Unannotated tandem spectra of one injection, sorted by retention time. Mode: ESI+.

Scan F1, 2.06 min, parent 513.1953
++++, 50-100% at m/z 513.195.
+++, 15-50% at m/z 70.065.
++, 4-15% at m/z 59.000 84.081 86.097 123.901 136.076 140.071 177.789 186.123 214.181 214.264 223.881 284.967 324.987 351.141 352.145 425.881.

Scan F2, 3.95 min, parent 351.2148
++++, 50-100% at m/z 351.214.
++, 4-15% at m/z 81.070 93.070 95.086 101.060 107.086 114.092 119.086 121.101 123.081 153.091.
+, 0-4% at m/z 97.065 99.044 111.081 125.096 133.102 135.081 287.116.

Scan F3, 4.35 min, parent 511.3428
++++, 50-100% at m/z 511.341.
++, 4-15% at m/z 81.070 91.889 95.086 97.065 99.044 107.086 109.102 119.086 123.081 133.101 145.102 149.096 161.096 161.132 219.139 353.314 459.310.

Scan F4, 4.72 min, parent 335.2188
++++, 50-100% at m/z 335.219.
++, 4-15% at m/z 81.070 95.086 97.065 105.070 109.101 176.144 195.100.
+, 0-4% at m/z 91.889 101.060 107.086 113.060 115.076 123.081 149.096 236.921 248.202 309.258.
